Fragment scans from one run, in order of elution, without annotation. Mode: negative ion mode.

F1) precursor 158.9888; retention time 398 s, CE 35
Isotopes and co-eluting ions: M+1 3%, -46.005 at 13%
tall: 59.014. medium: 61.018. short: 53.942	57.924	60.017	89.860	136.134.

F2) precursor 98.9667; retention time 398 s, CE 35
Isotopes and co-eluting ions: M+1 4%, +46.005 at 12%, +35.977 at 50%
tall: 60.993	80.963. medium: 63.162	66.053	68.799	69.477.

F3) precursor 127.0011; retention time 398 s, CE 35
tall: 59.014. medium: 61.068	61.891	75.941	108.139.

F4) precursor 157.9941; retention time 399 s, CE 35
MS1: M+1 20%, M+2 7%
tall: 59.014	60.017. short: 80.116	111.065	113.124	149.141.

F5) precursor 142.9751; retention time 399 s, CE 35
tall: 59.014. short: 50.897	60.017	61.018	65.979	78.959	79.929	80.916	96.969	117.049.

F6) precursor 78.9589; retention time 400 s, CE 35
tall: 78.959. medium: 51.335	77.023.

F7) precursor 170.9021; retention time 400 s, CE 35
tall: 78.959	96.969. medium: 127.076.

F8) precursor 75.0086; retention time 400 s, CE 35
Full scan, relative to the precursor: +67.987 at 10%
tall: 61.150	75.008.

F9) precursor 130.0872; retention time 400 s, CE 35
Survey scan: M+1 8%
tall: 50.760	130.087.

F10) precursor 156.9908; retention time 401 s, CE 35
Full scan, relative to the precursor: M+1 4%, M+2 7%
tall: 59.014.

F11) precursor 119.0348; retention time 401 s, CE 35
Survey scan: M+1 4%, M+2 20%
tall: 59.014.

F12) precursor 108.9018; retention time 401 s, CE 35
tall: 56.338	60.717	63.547	64.202	68.769	72.031.

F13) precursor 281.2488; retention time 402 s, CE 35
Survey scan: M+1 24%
tall: 281.248. medium: 59.013	78.959	96.969	185.777.

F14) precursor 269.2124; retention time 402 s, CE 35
tall: 78.959	96.969	269.212. medium: 92.970	98.862	188.862	194.029.

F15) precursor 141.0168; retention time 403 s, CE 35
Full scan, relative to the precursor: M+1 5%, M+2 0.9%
tall: 59.014.

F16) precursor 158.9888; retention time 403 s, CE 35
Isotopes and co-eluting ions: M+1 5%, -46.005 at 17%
tall: 59.014. medium: 61.018. short: 60.017.

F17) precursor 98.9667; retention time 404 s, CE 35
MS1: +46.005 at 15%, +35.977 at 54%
tall: 59.013	60.993. medium: 65.962	69.088	74.055	80.963	86.006.

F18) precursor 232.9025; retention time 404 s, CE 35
tall: 59.013	78.959	96.969. medium: 79.078	122.985	154.947	156.070	192.958	200.891	201.118	202.766	223.950.

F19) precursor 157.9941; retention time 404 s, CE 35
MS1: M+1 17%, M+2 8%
tall: 59.014	60.017. short: 76.031	80.996	109.864	150.000.

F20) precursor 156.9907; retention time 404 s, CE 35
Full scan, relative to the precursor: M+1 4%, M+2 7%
tall: 59.014.

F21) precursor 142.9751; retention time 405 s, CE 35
tall: 59.014. short: 60.017	66.947	70.995	78.958	80.916	128.873.

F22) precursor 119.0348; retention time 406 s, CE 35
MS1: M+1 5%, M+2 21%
tall: 59.014.

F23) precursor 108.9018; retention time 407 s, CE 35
tall: 52.854	55.842	56.107	65.842	69.692.

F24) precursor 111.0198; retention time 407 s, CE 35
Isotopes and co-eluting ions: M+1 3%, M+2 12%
tall: 50.292	57.398	60.399	72.097	88.774	105.541	107.460	109.097	111.019.

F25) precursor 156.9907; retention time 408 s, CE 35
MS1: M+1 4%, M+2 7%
tall: 59.014.

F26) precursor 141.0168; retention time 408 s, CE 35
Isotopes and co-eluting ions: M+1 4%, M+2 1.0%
tall: 59.014.

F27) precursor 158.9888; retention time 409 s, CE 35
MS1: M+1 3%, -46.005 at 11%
tall: 59.014. medium: 61.018. short: 60.017.

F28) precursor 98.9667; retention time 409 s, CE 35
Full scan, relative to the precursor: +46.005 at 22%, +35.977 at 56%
tall: 59.013	60.993	80.963. medium: 94.982.

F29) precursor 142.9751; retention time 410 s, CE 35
tall: 59.014. short: 60.017	78.959	80.916.

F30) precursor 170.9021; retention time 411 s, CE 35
tall: 78.959	96.969. medium: 100.120.

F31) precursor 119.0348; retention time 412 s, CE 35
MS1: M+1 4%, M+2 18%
tall: 59.014.

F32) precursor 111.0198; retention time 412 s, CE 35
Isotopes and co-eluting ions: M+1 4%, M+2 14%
tall: 60.849	67.229	76.943	86.312	87.266	89.203	100.483	107.454	111.019.

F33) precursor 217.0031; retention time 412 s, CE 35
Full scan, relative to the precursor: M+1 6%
tall: 59.014	174.992. medium: 88.422	99.262	101.354	119.559	132.650.

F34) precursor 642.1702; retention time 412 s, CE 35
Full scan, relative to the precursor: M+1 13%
tall: 78.959	96.969	346.055	642.169. medium: 59.013	77.897	158.925	303.671	448.708	554.560.

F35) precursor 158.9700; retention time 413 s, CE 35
tall: 59.014. short: 60.017	61.018.

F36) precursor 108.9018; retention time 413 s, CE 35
tall: 52.123	53.111	81.203	84.799.

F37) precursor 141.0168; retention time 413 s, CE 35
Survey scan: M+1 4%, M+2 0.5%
tall: 59.014.

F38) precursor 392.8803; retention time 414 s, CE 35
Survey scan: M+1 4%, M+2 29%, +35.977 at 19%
tall: 59.014	156.990. medium: 96.969. short: 101.925	109.847	141.016	155.832	294.902.

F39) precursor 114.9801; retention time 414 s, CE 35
tall: 59.013	61.427	63.238	71.050	74.127	76.630	82.436	85.256	96.505	111.808.

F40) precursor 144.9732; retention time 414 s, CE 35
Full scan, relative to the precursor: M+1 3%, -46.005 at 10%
tall: 59.014. medium: 61.018. short: 60.017	75.956	104.971.

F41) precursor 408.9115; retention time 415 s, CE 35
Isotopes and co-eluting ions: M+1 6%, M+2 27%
tall: 59.014	156.990. short: 56.038	71.054	99.907	108.130	119.894	124.134	150.009	151.859	273.817	278.045	279.266.

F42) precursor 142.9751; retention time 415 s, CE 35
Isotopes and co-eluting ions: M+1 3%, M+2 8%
tall: 59.014.

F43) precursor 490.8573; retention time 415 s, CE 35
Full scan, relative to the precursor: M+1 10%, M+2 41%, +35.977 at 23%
tall: 59.014	156.990	294.903. medium: 234.900. short: 111.865	115.840	141.017	226.180	232.902	455.016.

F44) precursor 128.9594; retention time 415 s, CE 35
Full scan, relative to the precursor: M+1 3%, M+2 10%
tall: 66.638	68.218	72.628	72.875	75.734	89.876	94.205	103.246	116.421.

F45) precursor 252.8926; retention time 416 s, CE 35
tall: 59.014. medium: 83.024	139.079	187.152.

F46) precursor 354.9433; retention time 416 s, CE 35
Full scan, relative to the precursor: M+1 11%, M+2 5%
tall: 59.014	156.990. medium: 114.980. short: 60.993	158.970	158.989.

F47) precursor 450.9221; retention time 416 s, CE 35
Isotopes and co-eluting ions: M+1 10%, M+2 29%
tall: 59.014	156.990. short: 150.004	157.994	254.968.

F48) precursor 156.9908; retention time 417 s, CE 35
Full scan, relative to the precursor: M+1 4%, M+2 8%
tall: 59.014.

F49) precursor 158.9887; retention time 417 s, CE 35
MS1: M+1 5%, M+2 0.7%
tall: 59.014. medium: 61.018. short: 60.017.

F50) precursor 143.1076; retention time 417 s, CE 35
tall: 59.014. short: 143.107.

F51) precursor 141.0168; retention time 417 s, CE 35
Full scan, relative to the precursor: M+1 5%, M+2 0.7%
tall: 59.014.

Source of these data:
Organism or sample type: Vibrio cholerae
Instrument: Thermo Fusion Orbitrap
Material: bacterial cells
Strain: N16961 background
Method: hilic neg
Run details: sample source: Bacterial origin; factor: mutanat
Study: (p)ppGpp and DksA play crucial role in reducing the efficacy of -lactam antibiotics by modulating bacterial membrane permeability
